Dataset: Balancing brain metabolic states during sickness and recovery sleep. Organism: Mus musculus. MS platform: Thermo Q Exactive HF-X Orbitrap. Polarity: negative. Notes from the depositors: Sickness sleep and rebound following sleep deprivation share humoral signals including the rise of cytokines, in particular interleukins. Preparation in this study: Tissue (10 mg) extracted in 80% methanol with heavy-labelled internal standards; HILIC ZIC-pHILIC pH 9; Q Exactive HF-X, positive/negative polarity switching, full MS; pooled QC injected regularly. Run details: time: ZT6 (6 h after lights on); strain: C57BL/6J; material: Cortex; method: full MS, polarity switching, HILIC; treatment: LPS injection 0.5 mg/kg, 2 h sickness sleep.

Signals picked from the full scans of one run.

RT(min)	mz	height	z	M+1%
21.96	122.0359	7.0e5	-	-
21.96	120.0566	6.8e5	-	-
21.96	157.0519	6.5e5	-	-
21.96	118.0410	6.2e5	-	-
21.96	150.0671	6.0e5	-	-
21.96	159.0676	5.3e5	-	-
21.96	130.0409	5.1e5	-	-
21.96	177.0781	5.1e5	-	-
21.96	135.0675	4.6e5	-	-
21.96	162.0672	4.3e5	-	-
21.96	186.0784	4.2e5	-	-
21.96	105.0457	4.1e5	-	-
21.96	149.0467	3.9e5	-	-
21.96	202.0733	3.8e5	-	-
21.96	173.0828	3.6e5	-	-
21.96	172.0628	3.5e5	-	-
21.96	146.0723	3.4e5	-	-
21.96	187.0620	3.3e5	-	-
22.03	101.0608	4.2e6	-	-
22.05	85.0294	7.6e5	-	-
22.07	101.0607	4.6e6	-	-
22.07	93.0345	4.1e6	-	-
22.07	87.0451	3.8e6	-	-
22.07	73.0294	2.4e6	-	-
22.07	199.1702	1.1e6	-	-
22.09	121.0294	4.5e6	-	-
22.09	166.9935	1.2e6	-	-
22.09	84.0090	1.1e6	-	-
22.09	112.9855	8.7e5	-	-
22.09	93.0013	8.7e5	-	-
22.09	101.0243	6.1e5	-	-
22.13	87.0451	3.5e6	-	-
22.15	93.0345	4.0e6	-	-
22.21	101.0607	4.5e6	-	-
22.23	121.0294	4.4e6	-	-
22.23	93.0345	3.8e6	-	-
22.23	171.1390	1.8e6	-	-
22.23	107.0362	1.8e6	-	-
22.23	132.0566	1.0e6	-	-
22.23	121.0518	6.8e5	-	-
22.23	163.0625	6.1e5	-	-
22.23	148.0515	5.3e5	-	-
22.23	145.0518	4.8e5	-	-
22.23	134.0358	4.6e5	-	-
22.23	133.0518	4.6e5	-	-
22.23	136.0515	4.2e5	-	-
22.23	131.0361	3.8e5	-	-
22.23	122.0358	3.6e5	-	-
22.23	175.0624	3.5e5	-	-
22.23	147.0675	3.4e5	-	-
22.23	120.0566	3.3e5	-	-
22.24	91.0300	6.7e5	-	-
22.24	82.0410	4.5e5	-	-
22.28	89.0244	1.6e6	-	-
22.32	87.0451	3.6e6	-	-
22.34	121.0294	4.6e6	-	-
22.34	93.0345	4.1e6	-	-
22.34	112.0515	8.5e5	-	-
22.36	85.0294	7.3e5	-	-
22.38	101.0607	4.5e6	-	-
22.38	87.0451	3.6e6	-	-
22.44	93.0345	3.6e6	-	-
22.45	85.0294	7.8e5	-	-
22.47	83.0250	1.1e6	-	-
22.51	101.0607	4.5e6	-	-
22.53	107.0362	9.2e5	-	-
22.53	112.0515	8.2e5	-	-
22.53	132.0566	7.3e5	-	-
22.53	91.0300	7.3e5	-	-
22.53	145.0518	4.8e5	-	-
22.53	120.0566	4.7e5	-	-
22.53	121.0518	4.1e5	-	-
22.53	163.0624	4.0e5	-	-
22.53	105.0457	3.5e5	-	-
22.53	133.0519	3.5e5	-	-
22.53	130.0409	3.5e5	-	-
22.53	134.0359	3.4e5	-	-
22.55	115.0764	4.7e6	-	-
22.63	121.0294	4.3e6	-	-
22.63	138.0196	3.4e6	-	-
22.63	143.1076	3.3e6	-	-
22.65	115.0764	4.5e6	-	-
22.65	87.0451	3.4e6	-	-
22.65	107.0362	1.0e6	-	-
22.65	115.0399	9.9e5	-	-
22.65	132.0566	7.6e5	-	-
22.65	148.0515	4.8e5	-	-
22.65	133.0518	3.6e5	-	-
22.65	134.0359	3.4e5	-	-
22.70	143.1076	3.4e6	-	-
22.70	128.0352	2.4e6	-	-
22.74	121.0293	4.3e6	-	-
22.74	219.1753	2.8e6	-	-
22.74	89.0243	1.4e6	-	-
22.76	93.0344	3.8e6	-	-
22.76	174.0406	2.6e6	-	-
22.76	112.0515	8.5e5	-	-
22.78	157.1232	4.5e6	-	-
22.80	87.0451	3.4e6	-	-
22.84	166.9935	1.1e6	-	-
